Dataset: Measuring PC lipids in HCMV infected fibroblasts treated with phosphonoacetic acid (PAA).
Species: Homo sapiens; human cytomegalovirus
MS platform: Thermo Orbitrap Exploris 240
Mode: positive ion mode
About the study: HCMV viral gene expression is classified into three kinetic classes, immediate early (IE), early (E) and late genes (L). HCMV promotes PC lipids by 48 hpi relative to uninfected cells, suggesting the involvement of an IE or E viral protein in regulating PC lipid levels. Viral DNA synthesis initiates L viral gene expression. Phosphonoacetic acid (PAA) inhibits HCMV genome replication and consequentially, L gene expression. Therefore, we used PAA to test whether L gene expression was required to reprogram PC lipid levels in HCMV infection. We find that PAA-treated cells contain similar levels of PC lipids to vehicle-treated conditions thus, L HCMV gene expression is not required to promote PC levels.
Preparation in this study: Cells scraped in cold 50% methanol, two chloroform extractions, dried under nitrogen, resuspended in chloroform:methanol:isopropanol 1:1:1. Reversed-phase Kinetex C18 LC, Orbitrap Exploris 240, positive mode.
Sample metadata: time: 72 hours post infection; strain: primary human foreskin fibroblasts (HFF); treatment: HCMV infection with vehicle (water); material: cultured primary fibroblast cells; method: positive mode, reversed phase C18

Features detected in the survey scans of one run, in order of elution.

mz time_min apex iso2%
626.2817 11.44 7.8e4 -
886.7859 11.44 7.5e4 -
862.7858 11.45 6.7e5 -
890.8163 11.45 5.3e5 -
782.7230 11.45 3.0e5 -
841.6682 11.45 1.3e5 -
867.8206 11.45 1.1e5 -
825.7726 11.45 8.5e4 -
438.3786 11.45 7.3e4 -
825.6937 11.47 2.3e5 -
570.4573 11.47 8.1e4 -
467.4935 11.49 7.5e4 -
730.6494 11.50 1.7e5 -
772.6964 11.50 1.7e5 -
488.8721 11.50 1.0e5 -
518.3837 11.50 9.0e4 -
779.5928 11.50 7.5e4 -
688.6026 11.52 3.7e5 -
738.5488 11.52 1.0e5 -
926.8168 11.52 8.1e4 -
562.4462 11.52 7.8e4 -
744.6666 11.52 7.1e4 -
614.4832 11.52 6.9e4 -
1499.4094 11.53 6.2e5 104
1498.4093 11.53 3.8e5 -
955.8517 11.53 1.2e5 -
1525.4197 11.53 9.1e4 -
1528.4230 11.53 8.9e4 -
808.7388 11.55 3.9e5 -
916.8318 11.55 3.6e5 -
902.8169 11.55 3.2e5 -
870.7543 11.55 2.8e5 -
850.7857 11.55 1.9e5 -
710.5903 11.55 1.2e5 -
930.8481 11.57 5.7e5 -
888.8013 11.57 4.5e5 -
912.8012 11.57 1.4e5 -
851.7096 11.57 1.3e5 -
724.5340 11.57 1.1e5 -
962.8175 11.57 9.3e4 -
872.6513 11.57 9.2e4 -
867.6836 11.57 8.0e4 -
892.8310 11.58 2.1e5 -
920.7702 11.58 1.5e5 -
643.5427 11.60 4.2e5 -
680.6340 11.60 3.6e5 -
722.6810 11.60 3.5e5 -
708.6652 11.60 2.2e5 -
638.5870 11.60 2.0e5 -
590.4778 11.60 1.1e5 -
318.2445 11.60 9.0e4 -
510.0521 11.60 8.1e4 -
559.4935 11.60 7.7e4 -
694.6501 11.61 2.0e5 -
659.5155 11.61 1.2e5 -
719.4359 11.61 8.8e4 -
691.4049 11.61 7.4e4 -
453.4778 11.61 7.0e4 -
981.8672 11.63 1.4e5 -
966.8479 11.63 9.0e4 -
939.8205 11.63 8.9e4 -
726.5025 11.65 9.5e4 -
520.4358 11.65 6.9e4 -
834.7544 11.66 5.4e5 26
664.6028 11.68 4.0e5 -
918.8477 11.68 3.2e5 -
706.6493 11.68 2.4e5 -
748.6970 11.68 2.1e5 -
817.6680 11.68 1.4e5 -
952.8326 11.68 9.6e4 -
866.8130 11.70 7.3e5 22
852.8010 11.70 6.2e5 24
801.6939 11.70 3.9e5 -
669.5578 11.70 1.5e5 -
943.8517 11.70 1.5e5 -
929.8362 11.70 1.5e5 -
431.2377 11.70 1.1e5 -
946.7861 11.70 1.0e5 -
533.4390 11.70 9.8e4 -
619.5423 11.71 8.6e5 -
872.7701 11.71 8.3e5 -
1216.0954 11.71 4.9e5 -
656.6341 11.71 2.6e5 -
720.6655 11.71 1.7e5 -
877.7260 11.71 1.4e5 -
526.4311 11.71 1.2e5 -
784.6964 11.73 7.6e5 24
735.5475 11.73 4.5e5 -
741.6291 11.73 4.4e5 -
698.6806 11.73 1.8e5 -
1109.8513 11.73 1.0e5 -
1217.9853 11.76 1.0e5 -
920.8261 11.76 9.0e4 -
574.4460 11.76 8.4e4 -
718.8373 11.76 8.1e4 -
453.3668 11.78 1.3e5 -
422.3264 11.78 1.2e5 -
530.4197 11.78 1.2e5 -
835.2395 11.78 1.1e5 -
570.4573 11.78 1.0e5 -
467.3827 11.78 7.6e4 -
1574.4281 11.79 7.2e5 61
896.7694 11.79 4.9e5 -
843.6835 11.79 4.2e5 -
860.7704 11.79 3.1e5 -
279.0932 11.79 2.4e5 -
532.4358 11.79 2.3e5 -
938.8170 11.79 1.9e5 -
967.8521 11.79 1.3e5 -
710.6810 11.81 7.7e5 -
1268.1269 11.81 7.4e5 39
661.5319 11.81 5.1e5 -
1572.4278 11.81 3.1e5 -
1035.8343 11.81 2.9e5 -
482.4048 11.81 1.2e5 -
386.3785 11.81 1.2e5 -
687.2009 11.81 8.1e4 -
800.5941 11.81 7.2e4 -
696.6652 11.82 8.1e5 -
1036.8384 11.82 3.1e5 -
702.8632 11.82 1.3e5 -
753.5671 11.82 1.3e5 -
550.4100 11.82 1.2e5 -
489.3128 11.82 9.6e4 -
778.5541 11.82 7.7e4 -
695.5732 11.84 7.5e5 -
746.6808 11.84 7.4e5 -
760.6942 11.84 5.0e5 -
711.5479 11.84 2.1e5 -
324.2465 11.84 1.3e5 -
660.6140 11.84 1.2e5 -
582.8621 11.84 8.9e4 -
869.6989 11.86 4.9e5 -
873.7732 11.86 4.6e5 -
964.8334 11.86 3.5e5 -
914.8169 11.86 2.9e5 -
221.1172 11.86 9.0e4 -
1006.8787 11.87 2.6e5 -
992.8637 11.87 2.1e5 -
430.3892 11.87 1.5e5 -
928.7441 11.87 1.0e5 -
922.7860 11.89 8.5e5 -
1245.0065 11.89 1.5e5 -
979.8515 11.89 1.5e5 -
978.8489 11.89 1.5e5 -
216.1958 11.89 1.3e5 -
810.7549 11.90 6.4e5 -
743.6454 11.90 3.3e5 -
908.2579 11.90 1.1e5 -
298.2113 11.90 9.1e4 -
800.7278 11.92 8.8e5 15
772.6965 11.92 7.1e5 -
697.5894 11.92 6.5e5 -
721.5892 11.92 5.9e5 -
776.7277 11.92 5.7e5 -
786.7123 11.92 4.8e5 -
748.6966 11.92 3.5e5 -
749.6999 11.92 3.4e5 -
762.7125 11.92 2.9e5 -
763.7152 11.92 2.7e5 -
895.8516 11.92 2.2e5 -
532.3993 11.92 2.0e5 -
518.3836 11.92 1.2e5 -
564.4255 11.92 1.1e5 -
510.0518 11.92 1.0e5 -
546.4517 11.92 9.1e4 -
652.6712 11.94 4.0e5 -
886.7857 11.94 1.8e5 -
680.7029 11.94 1.1e5 -
306.2904 11.94 7.2e4 -
940.8324 11.95 5.3e5 -
687.5476 11.95 5.2e5 -
1061.8505 11.95 3.2e5 -
903.7410 11.95 3.0e5 -
1320.1589 11.95 2.9e5 -
1315.2028 11.95 2.8e5 70
678.6182 11.95 1.8e5 -
577.4209 11.95 1.2e5 -
225.2093 11.95 1.1e5 -
425.4464 11.95 1.0e5 -
972.8577 11.95 8.5e4 -
879.7410 11.97 6.8e5 19
982.8787 11.97 5.1e5 -
954.8483 11.97 4.0e5 -
948.8014 11.97 3.7e5 -
895.7153 11.97 3.5e5 -
1032.8958 11.97 2.0e5 -
649.5916 11.97 1.7e5 -
549.2407 11.97 1.6e5 -
226.1995 11.97 1.1e5 -
596.6085 11.97 1.1e5 -
807.5483 11.97 1.0e5 -
526.4311 11.97 1.0e5 -
968.8620 11.98 4.9e5 -
367.3359 11.98 1.3e5 -
206.1904 11.98 7.9e4 -
920.8594 12.00 6.2e5 23
878.8174 12.00 5.4e5 -
285.2981 12.00 4.2e5 -
980.8635 12.00 3.0e5 -
